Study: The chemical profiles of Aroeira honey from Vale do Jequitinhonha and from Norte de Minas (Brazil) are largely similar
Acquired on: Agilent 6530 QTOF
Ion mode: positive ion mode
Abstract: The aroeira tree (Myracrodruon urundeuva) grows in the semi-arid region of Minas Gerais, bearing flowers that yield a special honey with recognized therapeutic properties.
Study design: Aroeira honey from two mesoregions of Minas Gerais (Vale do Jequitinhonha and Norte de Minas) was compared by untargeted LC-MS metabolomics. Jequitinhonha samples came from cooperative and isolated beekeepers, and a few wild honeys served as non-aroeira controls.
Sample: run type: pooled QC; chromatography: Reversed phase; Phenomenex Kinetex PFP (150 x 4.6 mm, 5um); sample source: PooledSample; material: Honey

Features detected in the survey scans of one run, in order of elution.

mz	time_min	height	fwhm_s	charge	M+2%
445.798	7.44	1.1e3	7	-	-
154.050	7.45	3.1e3	4	-	-
227.127	7.45	2.0e3	4	-	-
112.956	7.45	1.8e3	11	-	-
395.182	7.46	3.4e3	5	1	-
190.087	7.46	3.1e3	36	-	-
319.168	7.46	1.4e3	3	-	-
217.105	7.47	3.6e3	4	-	-
159.067	7.47	3.0e3	5	-	-
216.980	7.47	1.2e3	12	-	-
417.167	7.47	1.1e3	4	-	-
265.024	7.48	1.8e3	35	-	-
185.111	7.48	1.4e3	11	-	-
207.033	7.48	1.1e3	5	-	-
311.076	7.48	2.3e3	5	-	-
116.932	7.48	1.4e3	9	-	-
167.034	7.48	1.3e3	17	-	-
322.131	7.49	2.1e3	5	-	-
179.070	7.49	2.0e3	6	-	-
288.125	7.49	1.2e3	3	-	-
310.093	7.50	2.0e3	7	-	-
300.182	7.52	1.6e3	4	-	-
135.046	7.52	1.1e3	5	-	-
308.115	7.53	2.1e3	4	-	-
289.120	7.53	1.5e3	4	-	-
313.130	7.53	3.4e3	5	1	-
121.029	7.53	2.5e3	16	-	-
308.112	7.53	1.9e3	5	-	-
241.943	7.53	1.8e3	8	-	-
279.160	7.53	1.4e3	5	-	-
360.108	7.53	1.4e3	11	-	-
161.063	7.53	1.1e3	3	-	-
223.063	7.53	1.1e3	6	-	-
441.803	7.54	1.4e3	5	-	-
322.202	7.55	5.0e3	6	1	-
123.100	7.55	1.3e3	14	-	-
373.184	7.56	4.9e3	4	-	-
374.181	7.56	1.3e3	8	-	-
126.950	7.56	1.1e3	7	-	-
128.071	7.57	2.7e3	4	-	-
170.995	7.57	1.4e3	26	-	-
419.319	7.57	1.3e3	4	-	-
203.083	7.57	1.3e3	6	-	-
165.055	7.58	2.9e3	3	-	-
137.060	7.58	2.8e3	5	-	-
545.128	7.58	1.5e3	3	-	-
207.065	7.58	1.1e3	3	-	-
381.143	7.59	4.0e3	33	1	-
502.193	7.59	2.1e3	10	-	-
281.104	7.59	1.6e3	4	-	-
327.106	7.59	1.4e3	4	-	-
391.205	7.59	1.4e3	7	-	-
542.185	7.59	1.2e3	4	-	-
140.958	7.60	1.2e3	16	-	-
134.097	7.62	1.7e3	6	-	-
227.126	7.63	1.1e3	8	-	-
236.128	7.63	1.1e3	9	-	-
298.097	7.64	1.7e3	4	-	-
202.087	7.64	1.4e3	4	-	-
136.062	7.65	2.5e3	3	-	-
323.074	7.65	1.2e3	3	-	-
280.158	7.65	1.1e3	4	-	-
291.135	7.66	3.9e3	4	-	-
122.968	7.66	1.3e3	25	-	-
398.182	7.67	1.6e3	3	1	-
153.139	7.69	2.9e3	38	1	-
208.097	7.69	1.3e3	16	-	-
365.108	7.69	1.2e3	15	-	-
334.129	7.70	2.6e3	6	-	-
389.177	7.70	1.5e3	7	-	-
264.124	7.70	1.4e3	5	-	-
165.102	7.70	5.0e3	4	-	-
294.134	7.70	4.9e3	12	1	-
196.097	7.70	2.3e3	10	-	-
148.077	7.70	1.4e3	4	-	-
281.139	7.70	1.3e3	7	-	-
126.967	7.70	1.3e3	10	-	-
234.150	7.70	1.2e3	7	-	-
320.116	7.70	1.2e3	6	-	-
162.094	7.70	1.1e3	4	-	-
277.097	7.70	1.1e3	6	-	-
121.064	7.71	5.1e3	6	-	-
167.033	7.71	1.2e3	5	-	-
367.101	7.72	4.4e3	12	-	-
312.145	7.72	3.3e3	12	-	-
402.113	7.72	1.7e3	8	-	-
175.087	7.72	1.4e3	4	-	-
109.069	7.72	1.1e3	4	-	-
266.141	7.75	2.4e3	5	-	-
275.104	7.75	2.1e3	2	-	-
365.104	7.75	1.5e3	5	-	-
100.933	7.76	2.3e3	39	-	-
323.129	7.76	1.6e3	8	-	-
152.904	7.76	1.3e3	7	-	-
363.118	7.76	1.2e3	4	-	-
287.066	7.76	1.2e3	5	-	-
140.958	7.76	1.1e3	9	-	-
262.136	7.77	2.3e3	10	-	-
244.942	7.77	2.1e3	77	-	-
116.072	7.77	1.7e3	2	-	-
